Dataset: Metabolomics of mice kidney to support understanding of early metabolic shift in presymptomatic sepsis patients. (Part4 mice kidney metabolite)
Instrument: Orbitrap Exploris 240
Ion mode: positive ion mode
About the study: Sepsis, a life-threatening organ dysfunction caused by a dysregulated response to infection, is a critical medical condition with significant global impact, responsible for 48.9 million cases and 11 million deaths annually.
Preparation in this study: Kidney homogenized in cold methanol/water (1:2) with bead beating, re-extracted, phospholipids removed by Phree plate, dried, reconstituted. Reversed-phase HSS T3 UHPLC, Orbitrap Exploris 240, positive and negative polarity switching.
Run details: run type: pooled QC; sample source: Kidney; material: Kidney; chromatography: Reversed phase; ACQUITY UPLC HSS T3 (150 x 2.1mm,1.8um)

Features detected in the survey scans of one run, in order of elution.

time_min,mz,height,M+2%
6.89,733.188,5.9e5,-
6.89,781.436,4.2e5,-
6.89,705.884,4.0e5,-
6.89,795.440,3.1e5,-
6.89,395.226,3.0e5,-
6.89,381.211,2.9e5,-
6.89,720.634,2.7e5,-
6.89,582.993,2.7e5,-
6.90,267.132,1.5e6,-
6.90,200.128,1.1e6,-
6.90,316.223,1.0e6,-
6.90,581.325,1.0e6,-
6.90,631.003,8.9e5,-
6.90,596.797,8.1e5,-
6.90,679.183,6.3e5,-
6.90,678.982,6.0e5,-
6.90,411.201,5.7e5,-
6.90,708.716,5.2e5,-
6.90,332.218,4.9e5,-
6.90,847.694,4.8e5,-
6.90,847.443,3.7e5,-
6.90,678.557,3.6e5,-
6.90,95.085,3.2e5,-
6.90,415.304,3.2e5,-
6.90,779.371,3.2e5,-
6.90,703.190,2.6e5,-
6.90,879.230,2.6e5,-
6.91,530.355,1.6e6,-
6.91,456.282,1.1e6,-
6.91,331.163,1.0e6,-
6.91,756.399,7.0e5,-
6.91,696.436,6.0e5,-
6.91,283.142,4.7e5,-
6.91,753.909,4.2e5,-
6.91,875.477,3.7e5,-
6.91,234.134,2.9e5,-
6.91,653.168,2.9e5,-
6.91,185.165,2.6e5,-
6.93,614.330,1.9e6,-
6.93,628.367,1.8e6,-
6.93,686.722,1.8e6,-
6.93,619.328,1.6e6,-
6.93,650.350,1.5e6,-
6.93,784.753,1.5e6,-
6.93,652.828,1.3e6,-
6.93,636.313,8.6e5,-
6.93,72.081,6.7e5,-
6.93,407.229,5.5e5,-
6.93,783.963,5.3e5,-
6.93,511.347,5.2e5,-
6.93,764.398,5.1e5,-
6.93,717.149,4.9e5,-
6.93,754.157,4.8e5,-
6.93,425.237,4.3e5,-
6.93,578.377,4.2e5,-
6.93,374.229,4.0e5,-
6.93,842.831,3.6e5,-
6.93,431.250,3.5e5,-
6.93,753.657,2.6e5,-
6.94,537.293,1.2e6,-
6.94,619.578,1.2e6,-
6.94,572.330,9.8e5,-
6.94,639.364,8.0e5,-
6.94,342.239,7.4e5,-
6.94,684.891,7.2e5,-
6.94,656.353,6.4e5,-
6.94,340.163,5.9e5,-
6.94,417.271,5.6e5,-
6.94,717.402,5.4e5,-
6.94,439.253,5.0e5,-
6.94,732.058,4.7e5,-
6.94,826.101,4.5e5,-
6.94,583.323,4.4e5,-
6.94,360.213,3.8e5,-
6.94,620.079,3.5e5,-
6.94,716.900,3.3e5,-
6.95,435.260,1.2e6,-
6.95,343.165,1.0e6,-
6.95,276.181,8.9e5,-
6.95,877.731,7.2e5,-
6.95,740.746,6.6e5,-
6.95,702.388,6.5e5,-
6.95,702.587,6.3e5,-
6.95,747.808,6.3e5,-
6.95,673.849,5.2e5,-
6.95,766.926,5.1e5,-
6.95,877.981,5.0e5,-
6.95,379.249,4.9e5,-
6.95,613.742,4.7e5,-
6.95,767.175,4.6e5,-
6.95,613.943,4.2e5,-
6.95,734.910,4.1e5,-
6.95,498.804,4.0e5,-
6.95,760.155,4.0e5,-
6.95,227.175,4.0e5,-
6.95,842.630,4.0e5,-
6.95,741.079,3.9e5,-
6.95,225.110,3.8e5,-
6.95,702.787,3.8e5,-
6.95,747.411,3.4e5,-
